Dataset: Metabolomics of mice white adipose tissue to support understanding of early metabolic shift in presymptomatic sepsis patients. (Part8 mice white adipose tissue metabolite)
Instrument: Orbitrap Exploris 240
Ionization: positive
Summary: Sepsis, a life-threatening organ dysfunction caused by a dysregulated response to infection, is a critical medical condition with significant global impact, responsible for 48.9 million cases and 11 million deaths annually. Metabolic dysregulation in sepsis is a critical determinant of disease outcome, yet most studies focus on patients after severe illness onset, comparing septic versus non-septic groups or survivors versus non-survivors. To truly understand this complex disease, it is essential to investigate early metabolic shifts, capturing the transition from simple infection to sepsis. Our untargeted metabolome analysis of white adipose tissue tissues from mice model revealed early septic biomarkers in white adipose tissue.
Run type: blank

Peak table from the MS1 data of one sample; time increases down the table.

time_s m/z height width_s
331 773.392 2.8e5 3
331 627.733 2.7e5 3
331 800.356 2.7e5 3
331 792.872 2.5e5 3
331 400.178 2.4e5 3
331 129.128 2.3e5 3
331 604.276 2.2e5 3
331 155.097 2.2e5 3
331 136.081 2.1e5 3
331 446.182 2.1e5 3
331 822.343 2.1e5 3
331 811.352 2.1e5 3
331 423.167 2.1e5 3
331 447.189 2.0e5 3
331 110.098 1.8e5 3
331 113.087 1.8e5 3
331 600.271 1.7e5 3
331 769.422 1.6e5 3
331 437.161 1.6e5 3
331 674.238 1.5e5 3
331 768.417 1.5e5 3
331 385.213 1.4e5 3
331 258.089 1.4e5 3
331 678.847 1.4e5 3
331 584.297 1.3e5 3
331 108.086 1.3e5 3
331 479.260 1.2e5 3
331 868.339 1.2e5 3
331 212.092 1.1e5 3
331 315.064 1.0e5 3
331 218.100 1.0e5 3
331 112.081 1.0e5 3
331 972.481 9.6e4 3
331 627.233 9.6e4 3
331 399.189 9.5e4 3
331 592.783 7.6e4 3
331 273.064 7.4e4 3
331 83.049 7.0e4 5
331 432.203 6.2e4 3
332 172.124 2.7e5 3
332 291.064 2.1e5 3
332 572.298 1.3e5 3
332 273.055 1.2e5 4
332 278.057 8.6e4 3
332 537.130 6.5e4 3
332 192.972 4.8e4 138
332 85.101 3.5e4 12
333 391.996 9.5e4 5
333 265.079 1.1e5 3
333 441.974 5.5e4 3
333 178.123 4.1e4 7
333 165.031 2.6e4 34
334 209.102 3.0e5 3
334 231.084 8.8e4 3
334 163.096 8.7e4 4
334 191.091 5.8e4 4
334 127.050 4.7e4 4
334 131.951 3.5e4 56
334 103.039 2.7e4 9
335 208.133 2.7e5 5
335 247.115 6.4e4 3
335 224.123 5.9e4 11
335 112.051 4.0e4 72
335 142.165 3.2e4 61
335 226.134 2.5e4 39
336 127.075 2.8e4 4
336 372.257 2.6e4 56
337 176.972 6.0e4 42
337 467.801 4.7e4 40
337 173.029 3.2e4 44
338 222.149 2.4e5 4
338 282.883 7.2e4 80
338 241.154 5.7e4 7
338 484.828 5.6e4 36
338 431.819 5.3e4 27
338 100.112 1.3e5 104
338 264.159 1.2e5 4
338 318.792 4.2e4 46
338 128.143 4.1e4 8
338 294.920 3.2e4 71
339 263.889 1.5e5 86
339 136.112 6.8e4 11
339 127.075 3.6e4 3
339 322.879 3.0e4 38
339 330.170 2.5e4 4
340 302.196 1.4e5 3
340 158.081 2.8e4 45
340 177.112 2.7e5 4
340 217.105 2.6e5 4
340 100.076 1.8e5 111
340 212.149 6.3e4 4
340 281.899 5.5e4 40
340 81.954 2.5e4 31
341 75.969 3.2e4 59
341 96.982 2.7e4 34
342 263.196 3.2e4 5
343 318.191 8.6e4 4
343 336.803 3.0e4 26
343 90.971 3.7e4 39
344 181.987 5.1e4 122
344 167.972 2.7e4 37
345 114.066 6.8e4 67
345 179.091 5.7e4 6
345 73.028 5.4e4 19
345 464.723 4.6e4 78
345 140.071 3.0e4 7
345 300.202 3.4e5 4
345 283.175 1.9e5 4
345 250.144 7.9e4 10
346 224.123 5.9e4 5
346 295.891 3.9e4 45
347 664.786 6.1e4 5
347 79.956 4.6e4 45
347 220.133 4.1e4 14
347 122.974 3.6e4 46
348 286.186 5.1e4 5
348 291.141 4.6e4 4
348 148.973 3.6e4 76
348 171.113 3.4e4 8
348 173.165 3.2e4 4
349 118.943 2.9e4 47
350 202.107 3.6e4 6
351 206.139 1.9e5 5
351 175.096 5.3e4 16
351 265.889 4.3e4 70
351 165.112 7.6e4 7
351 422.804 3.3e4 68
351 181.072 3.1e4 7
351 210.113 2.6e4 39
353 136.062 5.6e4 53
353 115.039 3.4e4 14
353 252.109 1.6e5 5
353 363.790 4.8e4 49
353 381.800 3.7e4 50
354 312.181 3.7e4 3
355 269.159 3.6e5 4
355 235.118 4.9e4 4
355 291.141 3.6e4 3
355 171.169 3.5e4 63
355 103.039 3.2e4 5
355 209.128 2.9e4 6
356 270.155 1.4e5 3
356 281.912 5.8e4 80
356 207.123 4.4e4 5
356 159.102 3.6e5 4
356 258.170 1.9e5 3
356 71.049 7.6e4 4
356 194.139 4.3e4 3
356 262.877 2.8e4 38
357 142.086 4.4e4 60
357 160.097 2.6e4 17
358 344.228 3.6e5 4
358 485.811 5.3e4 45
358 149.972 4.0e4 139
358 481.817 3.4e4 67
358 470.812 3.2e4 36
358 499.827 3.0e4 38
358 93.070 2.7e4 15
358 199.108 6.3e4 4
358 148.097 5.8e4 80
359 183.149 1.6e5 4
359 165.112 1.3e5 4
359 103.075 6.5e4 5
359 517.778 5.2e4 78
360 224.123 5.6e4 12
360 203.053 2.7e4 36
361 133.086 3.6e5 4
361 261.131 1.0e5 3
361 177.112 1.0e5 4
361 186.112 8.1e4 4
361 173.078 3.6e4 28
361 577.708 2.7e4 35
361 195.113 4.1e4 6
362 269.197 6.0e4 3
363 313.186 3.8e5 4
363 157.086 5.1e4 3
363 164.093 3.5e4 5
363 229.155 2.9e4 5
363 174.112 2.8e4 12
363 330.212 1.6e5 4
363 208.133 1.4e5 6
363 193.134 3.1e4 4
364 347.145 1.5e5 3
364 168.138 6.2e4 10
364 124.039 3.2e4 69
365 171.115 9.1e4 3
366 328.160 1.3e5 3
367 388.254 3.1e5 3
367 135.102 2.9e5 8
367 223.117 2.5e5 66
367 157.083 1.8e5 8
367 203.091 1.0e5 3
367 152.128 5.8e4 8
367 219.123 5.3e4 8
367 240.144 4.9e4 5
368 113.096 3.9e5 5
368 222.149 3.8e5 3
368 158.118 3.0e5 6
368 117.091 1.9e5 9
368 203.139 1.8e5 6
368 95.086 1.6e5 6
368 115.075 1.6e5 4
368 177.112 1.6e5 3
368 241.095 8.3e4 5
368 104.071 5.5e4 80
368 241.216 3.2e4 68
368 286.186 3.1e4 4
368 313.186 3.4e5 3
368 125.108 4.8e4 10
368 145.134 4.7e4 80
368 220.170 4.5e4 3
368 237.133 2.9e4 4
369 297.154 3.8e5 3
369 243.195 4.1e4 67
369 215.032 3.0e4 5
369 273.094 2.8e4 3
370 282.170 1.8e5 4
370 179.128 1.7e5 3
370 86.096 7.0e4 80
370 161.117 4.0e4 4
370 336.931 3.1e4 41
370 103.039 2.8e4 18
370 184.144 1.1e5 5
370 201.110 5.5e4 5
370 227.089 4.2e4 10
370 139.123 3.9e4 7
370 119.070 3.0e4 53
370 139.050 2.7e4 55
371 231.120 4.6e4 3
372 177.076 1.1e5 4
372 171.115 2.6e5 3
372 127.125 7.8e4 3
372 156.152 6.7e4 4
372 160.133 5.3e4 4
372 67.054 4.6e4 14
372 111.044 3.9e4 26
372 130.050 3.1e4 72
372 132.066 2.9e4 55
373 173.081 6.8e4 3
373 190.107 5.7e4 3
373 137.060 3.2e4 9
373 112.076 2.8e4 47
374 374.238 2.8e5 4
374 432.280 2.0e5 3
374 357.212 1.7e5 4
374 114.063 3.0e4 36
374 264.160 5.0e4 3
374 185.128 4.4e4 6
375 102.055 4.6e4 80
376 372.186 2.8e5 4
376 187.144 1.7e5 4
376 170.117 1.1e5 4
376 214.107 4.3e4 6
376 233.102 4.3e4 12
376 197.079 2.9e4 6
377 209.138 3.5e5 4
377 69.070 7.4e4 16
377 143.064 3.2e4 18
378 183.050 6.9e4 6
378 263.149 5.9e4 5
378 191.017 5.7e4 3
378 197.066 5.7e4 8
378 165.040 3.8e4 9
379 330.212 2.1e5 4
379 341.181 1.4e5 3
379 231.170 8.0e4 2
379 141.000 4.7e4 80
379 198.112 2.6e4 6
379 227.175 3.7e5 5
379 169.086 3.3e5 4
379 130.159 2.8e5 2
379 204.123 1.3e5 4
379 109.065 1.2e5 6
379 224.956 2.9e4 18
379 70.048 2.6e4 56
380 199.144 1.5e5 4
380 284.170 1.1e5 3
380 152.020 9.7e4 3
380 266.147 9.6e4 3
380 158.096 9.6e4 192
380 267.144 7.2e4 3
380 244.166 4.7e4 3
380 230.139 3.5e4 4
380 236.164 3.0e4 3
382 418.265 2.9e5 4
382 239.137 2.1e5 4
382 172.133 1.8e5 4
382 112.112 5.5e4 3
382 401.238 5.4e4 3
382 140.107 3.8e4 6
382 287.081 9.2e4 3
382 342.170 4.7e4 3
382 163.039 3.3e4 15
382 163.112 3.0e4 13
383 416.213 3.6e5 3
383 216.123 3.9e4 18
384 188.152 2.5e5 3
384 283.213 1.2e5 3
384 181.086 6.1e4 8
384 270.191 5.9e4 3
384 128.131 5.4e4 5
384 102.091 1.5e5 32
384 197.128 6.9e4 4
385 278.233 1.4e5 4
385 237.133 6.1e4 3
385 246.206 5.5e4 4
385 448.275 3.3e4 3
385 167.070 2.8e4 6
386 211.144 9.6e4 5
386 230.183 5.9e4 327
386 298.186 3.8e4 4
386 162.128 2.8e4 24
386 129.055 1.8e5 4
386 374.239 1.6e5 4
386 207.099 7.7e4 3
386 202.137 4.4e4 3
386 122.974 2.6e4 18
387 279.134 1.6e5 3
387 292.175 7.5e4 3
387 175.090 6.6e4 49
387 386.780 3.0e4 61
387 117.102 2.9e4 4
388 156.102 2.3e5 3
388 462.291 1.2e5 3
388 298.097 1.1e5 3
388 174.112 7.6e4 3
388 125.060 4.6e4 29
388 163.075 2.8e4 10
389 159.113 5.0e4 80
389 122.060 3.9e4 6
389 97.040 3.0e4 64
389 158.118 2.2e5 6
389 328.196 1.9e5 3
389 460.239 1.7e5 3
389 222.149 1.3e5 5
389 650.694 8.5e4 3
389 189.112 5.5e4 4
389 216.085 4.6e4 78
389 190.159 4.3e4 22
389 202.180 4.0e4 45
389 185.128 2.8e4 19
390 180.099 1.3e5 5
390 179.128 8.4e4 8
390 218.139 7.5e4 5
390 212.126 5.3e4 3
390 191.154 3.7e4 25
390 206.139 2.8e4 3
390 140.107 2.7e4 8
390 279.159 2.6e4 8
391 636.160 6.9e4 3
391 209.165 6.2e4 3
391 182.154 3.0e4 4
391 191.128 7.7e4 5
391 145.086 4.5e4 9
391 168.102 4.0e4 59
391 185.081 3.8e4 37
391 119.019 2.6e4 69
392 297.191 1.7e5 3
392 99.044 1.6e5 5
392 314.217 1.6e5 3
392 160.133 1.1e5 4
392 125.032 4.6e4 55
392 290.160 3.6e4 3
392 133.962 3.4e4 71
393 418.265 1.8e5 3
393 157.086 7.8e4 17
393 506.317 6.0e4 3
393 364.834 2.8e4 64
393 372.202 4.3e5 3
393 195.088 2.0e5 3
393 213.073 1.0e5 3
393 197.081 7.4e4 3
393 173.081 4.1e4 6
393 241.105 4.0e4 22
393 191.091 3.8e4 3
394 504.265 1.5e5 3
394 342.212 5.1e4 3
394 224.956 3.2e4 11
394 94.065 2.7e4 12
394 167.070 2.7e4 6
395 223.154 2.8e5 5
395 415.254 9.6e4 3
395 245.137 4.8e4 7
395 147.102 4.4e4 7
395 134.081 3.9e4 70
395 316.850 2.6e4 6
395 772.436 6.7e4 5
395 772.659 4.7e4 6
395 269.248 3.9e4 70
395 188.143 3.2e4 22
395 85.101 2.9e4 4
396 372.223 2.3e5 3
396 177.091 1.1e5 3
396 230.175 7.1e4 3
396 772.547 7.0e4 4
396 782.442 6.3e4 3
396 781.996 5.2e4 3
396 155.118 3.6e4 54
396 331.889 2.8e4 55
397 490.286 3.7e5 3
